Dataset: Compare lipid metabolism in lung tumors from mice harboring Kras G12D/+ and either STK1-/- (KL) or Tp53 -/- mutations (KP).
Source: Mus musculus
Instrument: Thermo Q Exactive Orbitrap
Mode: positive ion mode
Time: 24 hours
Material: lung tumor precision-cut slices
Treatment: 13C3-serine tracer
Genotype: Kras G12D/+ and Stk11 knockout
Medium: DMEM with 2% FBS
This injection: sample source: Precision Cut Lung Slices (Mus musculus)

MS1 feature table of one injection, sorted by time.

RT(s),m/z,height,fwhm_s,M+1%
812,730.351,1.3e6,4,-
812,811.606,1.1e6,24,-
812,624.629,1.0e6,4,-
812,676.551,9.2e5,7,-
812,1138.820,7.7e5,5,104
812,933.810,7.5e5,14,-
812,888.801,2.6e6,11,60
812,866.839,1.8e6,15,-
812,860.758,1.2e6,10,-
812,909.772,9.9e5,16,-
812,874.866,8.7e5,12,-
813,904.815,6.5e6,17,-
813,864.833,3.1e6,12,-
813,977.761,2.2e6,8,-
813,862.825,2.2e6,18,-
813,806.570,2.0e6,41,-
813,911.779,1.9e6,15,-
813,997.736,1.4e6,6,-
813,906.822,1.3e6,16,-
813,815.553,8.5e5,4,-
813,912.839,8.2e5,10,-
813,872.719,7.5e5,4,-
813,863.771,7.4e5,10,-
813,915.855,7.2e5,13,-
813,855.741,2.1e6,10,61
813,874.725,1.1e6,9,-
813,1144.007,7.2e5,3,-
813,726.544,7.1e5,18,-
813,795.645,6.8e5,6,-
814,956.739,2.5e6,4,64
814,632.634,1.3e6,7,-
814,744.554,6.9e5,5,-
814,830.708,6.3e6,6,50
814,880.775,5.2e6,16,69
814,900.802,3.9e6,15,82
814,1050.774,3.8e6,6,62
814,905.818,3.5e6,15,-
814,863.830,3.5e6,17,-
814,650.644,2.0e6,5,48
814,952.805,1.9e6,24,-
814,996.733,1.7e6,5,-
814,835.716,1.1e6,8,-
814,956.861,1.1e6,21,64
814,668.655,1.1e6,3,-
814,578.587,9.2e5,5,-
814,879.883,8.3e5,8,-
814,876.872,7.3e5,6,-
815,833.711,6.2e6,6,-
815,568.530,5.1e6,6,40
815,858.752,4.5e6,13,54
815,861.681,2.3e6,7,55
815,860.819,2.2e6,11,-
815,712.588,2.0e6,9,51
815,908.769,1.5e6,15,-
815,871.856,1.2e6,7,-
815,873.863,1.0e6,11,-
815,912.783,9.9e5,20,-
815,579.582,9.2e5,2,-
815,1186.019,9.2e5,7,-
815,812.698,6.9e6,5,-
815,800.617,6.9e6,7,55
815,861.823,3.3e6,17,-
815,999.812,2.9e6,16,59
815,756.552,1.3e6,17,-
815,794.643,1.2e6,12,-
815,787.605,1.1e6,17,-
815,932.807,1.1e6,12,-
815,652.651,9.5e5,6,-
815,998.808,9.4e5,6,-
815,573.486,9.2e5,4,-
815,917.836,8.1e5,29,-
815,750.543,7.5e5,30,-
816,865.836,3.4e6,15,-
816,663.475,2.2e6,6,-
816,996.801,2.0e6,12,-
816,788.543,1.1e6,6,-
816,870.854,9.7e5,19,-
816,892.815,9.6e5,14,-
816,798.682,5.4e6,6,57
816,834.714,3.3e6,7,-
816,581.532,1.1e6,12,-
816,674.572,7.9e5,8,-
816,834.602,7.8e5,5,-
816,749.531,7.2e5,7,-
817,951.802,5.9e6,24,-
817,856.806,4.4e6,15,-
817,848.616,2.4e6,5,57
817,654.545,1.8e6,5,41
817,632.561,1.3e6,7,-
817,926.800,1.0e6,7,-
817,1602.362,1.0e6,6,94
817,672.613,1.0e6,5,-
817,808.623,8.8e5,6,-
817,1187.023,8.5e5,6,-
817,615.535,8.1e5,7,-
817,722.596,7.2e5,10,-
817,832.241,3.2e6,5,60
817,827.672,2.3e6,8,44
817,1212.035,1.7e6,5,102
817,952.744,9.4e5,6,-
818,705.661,1.8e6,6,58
818,780.672,1.6e6,5,56
818,846.622,9.3e5,10,-
818,704.523,7.5e5,11,-
818,702.543,6.9e5,14,-
818,598.604,7.8e6,6,40
818,684.569,3.3e6,5,50
818,1026.774,2.8e6,5,46
818,633.485,2.3e6,6,56
818,997.805,1.4e6,16,-
818,868.847,1.2e6,16,-
818,864.646,1.2e6,9,-
818,986.757,9.7e5,7,-
818,1605.380,9.7e5,5,-
819,596.598,7.1e6,6,-
819,597.601,5.6e6,6,-
819,826.669,4.9e6,8,-
819,1292.220,3.5e6,4,90
819,878.760,2.7e6,22,-
819,1314.202,2.4e6,4,90
819,1263.118,1.4e6,5,104
819,773.653,1.3e6,5,47
819,759.637,1.1e6,6,68
819,550.629,1.1e6,8,-
819,764.523,1.1e6,7,-
819,626.536,7.4e6,6,-
819,890.663,5.0e6,6,52
819,645.545,4.8e6,4,45
819,610.592,2.4e6,6,-
819,611.595,1.6e6,5,-
819,793.614,1.0e6,13,-
820,554.523,6.8e6,7,-
820,807.573,1.4e6,10,-
820,665.581,7.3e5,5,-
820,987.760,6.9e5,4,-
821,1606.381,7.7e5,3,-
821,1076.789,3.0e6,7,59
821,874.632,2.7e6,7,69
821,840.647,8.9e5,3,-
822,838.686,6.8e6,9,-
822,824.616,6.8e6,7,55
822,1002.774,5.5e6,6,61
822,640.624,3.8e6,6,40
822,576.507,2.9e6,9,-
822,879.763,1.8e6,11,-
822,825.673,9.9e5,9,-
822,1295.123,9.4e5,9,-
822,1629.380,8.8e5,7,-
822,1007.729,7.0e5,4,-
822,1616.377,2.1e6,4,93
822,1630.392,1.9e6,6,86
822,967.737,1.1e6,5,74
822,754.537,6.8e5,34,-
823,691.527,4.3e6,6,46
823,836.543,1.5e6,4,-
823,509.472,9.1e5,9,-
823,669.545,7.8e6,6,42
823,624.505,4.3e6,8,-
823,555.526,1.4e6,9,-
823,826.628,1.3e6,3,-
823,853.656,1.1e6,6,-
823,1296.127,8.8e5,8,64
824,916.679,7.5e6,8,61
824,700.551,7.2e6,6,44
824,839.639,6.8e5,7,-
824,823.666,5.3e6,9,46
824,583.509,1.1e6,8,50
824,639.476,1.1e6,10,50
825,622.613,6.8e6,6,57
825,624.620,4.1e6,6,37
825,1277.049,7.8e5,4,-
825,654.596,7.5e5,6,-
825,665.490,8.4e6,6,44
825,866.663,8.3e6,7,-
825,668.561,6.7e6,6,42
825,590.587,2.1e6,5,40
825,658.576,8.6e5,5,-
826,846.754,3.0e6,21,-
826,608.598,2.4e6,6,39
826,740.523,2.3e6,6,58
826,978.848,8.0e5,24,-
826,1052.789,2.3e6,6,61
826,876.684,1.0e6,14,57
826,848.615,8.1e5,5,-
826,810.683,6.8e5,7,-
827,867.667,4.2e6,9,-
827,883.808,1.8e6,17,-
827,660.558,1.7e6,8,-
827,962.758,1.7e6,6,65
827,801.622,1.4e6,4,-
827,849.682,1.3e6,13,41
827,667.498,6.9e5,5,-
827,926.816,2.7e6,21,-
827,830.710,1.3e6,8,-
827,708.545,6.8e5,24,-
828,749.531,8.3e5,17,-
828,764.607,6.9e5,20,-
828,826.632,6.4e6,8,53
828,885.813,3.3e6,16,64
828,621.546,2.9e6,5,-
